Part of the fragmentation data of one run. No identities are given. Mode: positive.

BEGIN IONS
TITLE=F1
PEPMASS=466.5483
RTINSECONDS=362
98.9754 100
110.9732 49
116.9851 45
149.0128 72
161.0155 37
189.0093 60
213.0518 36
221.0360 43
239.0423 71
257.0091 35
END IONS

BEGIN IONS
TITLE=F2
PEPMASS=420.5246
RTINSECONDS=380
98.9749 10
112.9922 14
116.9850 7
118.0850 7
131.0016 73
149.0126 100
167.0231 54
203.0253 11
221.0360 14
239.0421 8
329.9709 12
331.9539 10
333.9497 7
413.9676 7
415.9726 7
END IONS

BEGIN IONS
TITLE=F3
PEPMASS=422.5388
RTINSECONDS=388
131.0013 99
149.0130 100
150.0152 7
167.0229 53
185.0314 10
221.0340 26
239.0445 11
277.0652 19
307.9939 9
318.9903 7
329.9583 8
331.9530 8
377.0185 7
393.9702 10
413.9727 8
414.9759 7
415.9790 11
END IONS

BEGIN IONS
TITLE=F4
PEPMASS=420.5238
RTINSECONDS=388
98.9750 12
112.9914 14
116.9873 8
131.0021 55
149.0130 100
167.0238 46
219.0203 8
221.0344 23
223.0456 6
257.0531 8
277.0602 16
309.0015 8
331.9571 7
393.9677 10
415.9687 8
END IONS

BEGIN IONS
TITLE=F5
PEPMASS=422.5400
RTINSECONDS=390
98.9749 8
112.9931 10
131.0018 100
149.0125 100
167.0216 41
185.0112 7
203.0236 9
221.0339 21
277.0570 10
393.9768 7
END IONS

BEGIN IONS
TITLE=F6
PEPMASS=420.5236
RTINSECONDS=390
98.9758 13
112.9907 16
131.0020 70
146.9991 6
149.0126 100
167.0228 50
175.0278 7
203.0247 18
221.0326 17
223.0498 10
257.0442 7
277.0602 9
393.9702 8
413.9768 11
415.9721 8
END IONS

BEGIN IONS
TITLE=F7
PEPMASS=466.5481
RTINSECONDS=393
98.9750 44
116.9874 40
134.9996 88
140.9927 44
146.9967 47
149.0127 100
189.0066 91
207.0210 77
239.0451 70
END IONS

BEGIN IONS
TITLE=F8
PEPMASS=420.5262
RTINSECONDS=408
98.9767 18
112.9915 20
116.9865 10
131.0020 99
146.9823 21
149.0132 100
159.0005 10
167.0214 52
189.0107 10
203.0247 19
221.0346 20
223.0486 14
277.0610 11
321.1472 27
331.9531 11
415.9689 21
END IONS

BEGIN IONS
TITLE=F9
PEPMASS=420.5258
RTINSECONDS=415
112.9877 9
131.0011 60
149.0124 100
167.0224 53
221.0334 15
223.0482 16
239.0419 7
245.9388 8
277.0593 7
393.9698 11
413.9768 14
END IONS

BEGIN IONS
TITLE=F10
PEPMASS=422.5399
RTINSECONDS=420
98.9754 9
131.0012 79
134.9973 9
149.0128 100
167.0239 66
221.0321 8
250.0005 7
257.0582 7
277.0535 7
331.9596 8
351.9625 8
393.9700 16
415.9774 7
END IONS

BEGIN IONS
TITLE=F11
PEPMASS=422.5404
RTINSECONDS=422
86.9752 6
100.9925 9
112.9905 11
119.0030 9
131.0024 86
149.0126 100
150.0168 7
167.0239 28
221.0326 12
223.0508 9
265.0633 6
277.0617 6
331.9517 6
393.9771 11
415.9740 10
END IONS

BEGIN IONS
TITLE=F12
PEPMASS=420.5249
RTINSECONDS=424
112.9903 10
131.0012 78
149.0115 100
167.0236 31
210.0129 11
221.0376 17
223.0560 13
239.0450 19
245.0335 9
257.0585 10
276.9963 10
393.9734 15
413.9832 13
END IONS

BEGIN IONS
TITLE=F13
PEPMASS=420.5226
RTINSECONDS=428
98.9755 20
131.0013 100
149.0121 95
167.0233 55
169.0195 9
203.0205 10
221.0369 12
239.0414 11
291.9357 10
353.9516 12
393.9771 13
415.9738 10
END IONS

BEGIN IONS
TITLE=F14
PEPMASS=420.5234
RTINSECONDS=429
98.9740 12
119.0021 14
131.0026 77
149.0134 100
167.0243 42
191.0216 9
221.0351 11
269.9344 9
373.9638 10
413.9774 15
415.9786 10
END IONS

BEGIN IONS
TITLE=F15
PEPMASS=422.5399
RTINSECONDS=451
86.9744 9
98.9753 12
131.0022 72
149.0125 100
167.0241 35
185.0322 8
191.0241 7
221.0407 7
239.0470 18
259.0139 9
373.9628 9
413.9774 7
END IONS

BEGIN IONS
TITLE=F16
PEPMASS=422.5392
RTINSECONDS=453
131.0012 67
149.0126 100
167.0229 50
185.0350 13
205.0326 12
241.0592 10
245.9402 11
END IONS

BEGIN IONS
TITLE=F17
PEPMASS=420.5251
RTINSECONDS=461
86.9746 18
98.9756 32
119.0009 25
131.0009 95
149.0115 100
167.0243 51
179.0189 21
189.0061 19
221.0340 18
239.0420 21
257.0499 19
298.9967 25
393.9705 18
END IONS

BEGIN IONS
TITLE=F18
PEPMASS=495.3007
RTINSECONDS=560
336.8038 4
495.3003 100
END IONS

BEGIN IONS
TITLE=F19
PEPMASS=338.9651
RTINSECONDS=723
132.9868 16
135.0029 100
158.9656 5
184.9780 9
203.0540 23
204.0550 5
205.0669 32
206.0719 7
227.0515 8
END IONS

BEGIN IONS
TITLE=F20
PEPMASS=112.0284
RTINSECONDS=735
56.9654 48
57.9357 71
59.9303 78
71.9427 24
72.9373 83
74.9355 28
84.0141 27
87.0051 25
88.0052 56
89.0035 27
90.9477 72
93.0214 44
97.0099 100
98.0077 77
98.9753 32
99.9469 47
101.9486 66
102.9559 40
103.9449 42
104.9530 34
106.0147 52
108.9586 33
END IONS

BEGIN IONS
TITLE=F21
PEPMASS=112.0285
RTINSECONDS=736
56.9660 69
57.9356 46
59.9306 63
72.9359 57
82.9799 83
84.0147 64
90.9497 54
93.0220 92
97.0117 41
98.9761 34
99.9492 100
100.9933 29
101.9487 48
102.9559 25
106.0139 34
108.9588 45
END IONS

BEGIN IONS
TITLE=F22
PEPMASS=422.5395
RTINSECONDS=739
98.9750 6
112.9934 19
120.9791 5
131.0022 90
132.0075 6
149.0125 100
153.0045 5
167.0234 67
185.0346 5
223.0485 9
247.9377 5
285.9496 5
289.9450 6
299.9708 4
301.9706 5
328.9951 6
351.0061 5
351.9616 11
377.0227 6
393.9706 12
413.9782 5
415.9792 5
END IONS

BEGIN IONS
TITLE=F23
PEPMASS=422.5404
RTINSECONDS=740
86.9752 4
98.9752 15
100.9927 5
112.9906 12
131.0021 92
132.0035 5
149.0123 100
150.0154 5
151.0103 5
167.0227 50
168.0291 5
221.0315 4
228.9904 5
287.9479 5
289.9420 6
307.9949 5
309.9544 4
331.9537 8
351.9625 5
377.0186 5
393.9708 16
413.9767 8
415.9750 7
END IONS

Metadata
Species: Malus domestica
Instrument: maXis
Preparation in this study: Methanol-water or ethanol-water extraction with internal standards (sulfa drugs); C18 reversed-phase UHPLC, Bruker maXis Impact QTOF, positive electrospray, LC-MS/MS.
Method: maXis Impact HD, C18, positive
Strain: Fuji
Extract: ethanol-water (9:1)
Material: apple cider
